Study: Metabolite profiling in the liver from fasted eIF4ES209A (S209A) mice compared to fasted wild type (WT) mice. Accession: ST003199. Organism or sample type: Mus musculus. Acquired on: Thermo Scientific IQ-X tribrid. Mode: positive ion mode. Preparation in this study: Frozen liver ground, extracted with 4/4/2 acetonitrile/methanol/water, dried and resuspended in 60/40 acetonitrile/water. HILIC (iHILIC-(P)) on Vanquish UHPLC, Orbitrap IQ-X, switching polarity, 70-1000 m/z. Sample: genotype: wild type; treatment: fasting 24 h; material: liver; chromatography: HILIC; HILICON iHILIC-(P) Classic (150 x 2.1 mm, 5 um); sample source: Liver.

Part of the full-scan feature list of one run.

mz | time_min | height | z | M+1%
120.081 | 2.17 | 4.7e4 | - | -
458.363 | 2.17 | 4.5e4 | - | -
348.071 | 2.17 | 4.2e4 | - | -
113.107 | 2.17 | 4.1e4 | - | -
184.097 | 2.17 | 3.9e4 | - | -
244.191 | 2.17 | 2.9e4 | - | -
276.199 | 2.19 | 3.6e5 | - | -
112.051 | 2.19 | 2.3e5 | - | -
257.157 | 2.19 | 2.2e5 | - | -
188.128 | 2.19 | 2.2e5 | - | -
498.325 | 2.19 | 2.1e5 | 1 | 33
253.128 | 2.19 | 1.7e5 | - | -
380.257 | 2.19 | 1.3e5 | - | -
600.374 | 2.19 | 1.1e5 | - | -
146.081 | 2.19 | 1.1e5 | - | -
96.044 | 2.19 | 1.0e5 | - | -
402.286 | 2.19 | 9.7e4 | - | -
326.127 | 2.19 | 9.1e4 | - | -
462.395 | 2.19 | 7.0e4 | - | -
220.108 | 2.19 | 6.8e4 | - | -
327.101 | 2.19 | 6.7e4 | - | -
130.050 | 2.19 | 6.7e4 | - | -
283.075 | 2.19 | 5.8e4 | - | -
180.102 | 2.19 | 3.7e4 | - | -
188.092 | 2.22 | 3.4e5 | - | -
214.107 | 2.22 | 2.3e5 | - | -
287.233 | 2.22 | 1.7e5 | - | -
256.075 | 2.22 | 1.2e5 | - | -
248.163 | 2.22 | 7.9e4 | - | -
574.359 | 2.22 | 4.8e4 | - | -
183.113 | 2.24 | 8.8e4 | - | -
168.113 | 2.24 | 2.9e4 | - | -
234.918 | 2.24 | 2.7e4 | - | -
125.071 | 2.27 | 3.2e5 | 1 | 7
286.202 | 2.27 | 8.8e4 | - | -
828.551 | 2.27 | 7.2e4 | - | -
120.048 | 2.27 | 6.6e4 | - | -
844.525 | 2.27 | 2.7e4 | - | -
122.081 | 2.30 | 3.2e5 | - | -
118.086 | 2.30 | 1.3e5 | - | -
212.083 | 2.30 | 4.9e4 | - | -
156.077 | 2.30 | 3.3e4 | - | -
149.023 | 2.32 | 4.4e4 | - | -
181.097 | 2.32 | 4.3e4 | - | -
332.186 | 2.32 | 3.9e4 | - | -
89.071 | 2.32 | 3.3e4 | - | -
292.139 | 2.32 | 3.2e4 | - | -
250.988 | 2.32 | 3.1e4 | - | -
969.657 | 2.32 | 3.0e4 | - | -
126.055 | 2.32 | 2.9e4 | - | -
185.092 | 2.32 | 2.7e4 | - | -
114.055 | 2.32 | 2.5e4 | - | -
102.055 | 2.35 | 1.8e5 | - | -
134.060 | 2.40 | 2.0e5 | - | -
88.076 | 2.43 | 2.6e5 | - | -
613.282 | 2.43 | 2.4e5 | 1 | 35
274.201 | 2.43 | 2.3e5 | 1 | 16
188.067 | 2.43 | 9.0e4 | - | -
105.954 | 2.43 | 5.3e4 | - | -
769.557 | 2.43 | 5.1e4 | - | -
162.076 | 2.43 | 5.0e4 | - | -
163.133 | 2.43 | 4.1e4 | - | -
123.048 | 2.45 | 2.8e5 | - | -
113.071 | 2.45 | 1.1e5 | - | -
123.068 | 2.45 | 1.1e5 | - | -
253.128 | 2.45 | 7.7e4 | - | -
78.034 | 2.45 | 6.7e4 | - | -
119.060 | 2.45 | 6.5e4 | - | -
176.092 | 2.45 | 4.8e4 | - | -
191.103 | 2.45 | 4.1e4 | - | -
325.213 | 2.45 | 3.4e4 | - | -
322.848 | 2.45 | 3.3e4 | - | -
442.368 | 2.45 | 3.1e4 | - | -
302.139 | 2.45 | 2.5e4 | - | -
332.243 | 2.48 | 3.1e5 | 1 | 23
509.185 | 2.48 | 3.0e5 | 1 | 18
370.247 | 2.48 | 2.2e5 | - | -
202.180 | 2.48 | 1.9e5 | - | -
96.044 | 2.48 | 1.9e5 | - | -
98.071 | 2.48 | 1.8e5 | - | -
97.040 | 2.48 | 1.6e5 | - | -
79.042 | 2.48 | 1.4e5 | - | -
122.697 | 2.48 | 1.3e5 | 3 | 31
123.415 | 2.48 | 9.8e4 | - | -
72.081 | 2.48 | 9.7e4 | - | -
286.176 | 2.48 | 6.4e4 | - | -
102.091 | 2.48 | 5.5e4 | - | -
179.064 | 2.48 | 5.3e4 | - | -
194.140 | 2.48 | 4.9e4 | - | -
148.087 | 2.48 | 4.8e4 | - | -
796.525 | 2.48 | 4.8e4 | - | -
151.087 | 2.48 | 4.4e4 | - | -
184.181 | 2.48 | 4.4e4 | - | -
246.093 | 2.48 | 4.1e4 | - | -
829.555 | 2.48 | 4.1e4 | - | -
248.151 | 2.48 | 4.0e4 | - | -
84.398 | 2.48 | 3.6e4 | - | -
162.058 | 2.50 | 2.1e5 | - | -
84.044 | 2.50 | 9.2e4 | - | -
244.096 | 2.53 | 1.1e5 | - | -
304.158 | 2.53 | 4.1e4 | - | -
93.045 | 2.53 | 3.3e4 | - | -
86.060 | 2.56 | 2.7e5 | - | -
140.047 | 2.56 | 6.1e4 | - | -
154.086 | 2.58 | 1.7e5 | - | -
204.123 | 2.58 | 8.9e4 | - | -
136.039 | 2.58 | 7.6e4 | - | -
305.161 | 2.61 | 3.0e5 | 1 | 16
148.097 | 2.61 | 1.3e5 | - | -
282.120 | 2.61 | 1.2e5 | - | -
177.066 | 2.61 | 7.7e4 | - | -
225.091 | 2.61 | 4.4e4 | - | -
175.048 | 2.61 | 3.4e4 | - | -
100.022 | 2.63 | 7.2e4 | - | -
153.061 | 2.63 | 4.6e4 | - | -
183.077 | 2.63 | 4.0e4 | - | -
206.048 | 2.66 | 1.7e5 | - | -
233.113 | 2.66 | 1.3e5 | - | -
294.145 | 2.66 | 4.6e4 | - | -
192.069 | 2.66 | 4.5e4 | - | -
402.286 | 2.66 | 2.9e4 | - | -
271.075 | 2.69 | 2.0e5 | 1 | 12
154.098 | 2.69 | 8.8e4 | - | -
221.096 | 2.69 | 6.4e4 | - | -
224.059 | 2.69 | 4.9e4 | - | -
448.379 | 2.69 | 3.8e4 | - | -
201.123 | 2.69 | 3.5e4 | - | -
124.039 | 2.69 | 3.5e4 | - | -
316.187 | 2.69 | 2.9e4 | - | -
235.119 | 2.71 | 3.6e5 | 1 | 12
231.142 | 2.71 | 1.7e5 | - | -
322.107 | 2.71 | 1.5e5 | - | -
247.111 | 2.71 | 1.2e5 | - | -
236.095 | 2.71 | 1.1e5 | - | -
132.048 | 2.71 | 9.4e4 | - | -
302.150 | 2.71 | 8.0e4 | - | -
213.123 | 2.71 | 7.0e4 | - | -
228.080 | 2.71 | 6.4e4 | - | -
165.066 | 2.71 | 6.2e4 | - | -
263.103 | 2.71 | 6.1e4 | - | -
244.264 | 2.71 | 6.0e4 | - | -
206.093 | 2.71 | 4.6e4 | - | -
220.064 | 2.71 | 4.5e4 | - | -
577.282 | 2.71 | 4.3e4 | - | -
232.129 | 2.71 | 4.3e4 | - | -
320.128 | 2.71 | 3.8e4 | - | -
219.124 | 2.71 | 3.7e4 | - | -
257.186 | 2.71 | 3.4e4 | - | -
144.102 | 2.71 | 3.0e4 | - | -
330.228 | 2.71 | 2.9e4 | - | -
247.152 | 2.71 | 2.9e4 | - | -
212.080 | 2.71 | 2.8e4 | - | -
272.186 | 2.71 | 2.8e4 | - | -
160.043 | 2.71 | 2.7e4 | - | -
184.097 | 2.71 | 2.6e4 | - | -
259.129 | 2.74 | 3.2e5 | 1 | 14
209.102 | 2.74 | 2.4e5 | 1 | 8
182.093 | 2.74 | 7.5e4 | - | -
391.208 | 2.74 | 5.9e4 | - | -
357.214 | 2.74 | 5.8e4 | - | -
115.087 | 2.74 | 4.7e4 | - | -
126.091 | 2.74 | 3.7e4 | - | -
172.043 | 2.74 | 3.5e4 | - | -
212.086 | 2.77 | 9.4e4 | - | -
252.109 | 2.77 | 8.0e4 | - | -
128.082 | 2.77 | 4.4e4 | - | -
208.064 | 2.77 | 3.2e4 | - | -
256.129 | 2.77 | 2.7e4 | - | -
260.161 | 2.79 | 3.8e5 | 1 | 10
250.081 | 2.79 | 2.2e5 | - | -
274.140 | 2.79 | 1.5e5 | - | -
217.118 | 2.79 | 1.0e5 | - | -
358.150 | 2.79 | 3.6e4 | - | -
368.426 | 2.79 | 3.2e4 | - | -
313.197 | 2.79 | 2.6e4 | - | -
170.081 | 2.82 | 3.5e5 | 1 | 7
88.039 | 2.82 | 8.9e4 | - | -
440.374 | 2.82 | 7.4e4 | 1 | 29
210.043 | 2.82 | 7.2e4 | - | -
193.108 | 2.82 | 5.6e4 | - | -
326.378 | 2.82 | 4.3e4 | - | -
218.114 | 2.82 | 3.0e4 | - | -
102.037 | 2.82 | 2.8e4 | - | -
140.071 | 2.82 | 2.7e4 | - | -
138.055 | 2.82 | 2.7e4 | - | -
250.126 | 2.82 | 2.7e4 | - | -
232.118 | 2.85 | 2.6e5 | 1 | 12
226.144 | 2.85 | 1.7e5 | 1 | 12
188.092 | 2.85 | 1.2e5 | - | -
206.102 | 2.85 | 1.0e5 | - | -
438.358 | 2.85 | 9.7e4 | 1 | 29
269.161 | 2.85 | 9.2e4 | - | -
316.212 | 2.85 | 9.0e4 | - | -
212.105 | 2.85 | 7.6e4 | - | -
246.080 | 2.85 | 6.3e4 | - | -
140.082 | 2.85 | 4.9e4 | - | -
220.133 | 2.85 | 4.7e4 | - | -
311.160 | 2.85 | 3.8e4 | - | -
254.100 | 2.85 | 3.8e4 | - | -
353.042 | 2.85 | 3.2e4 | - | -
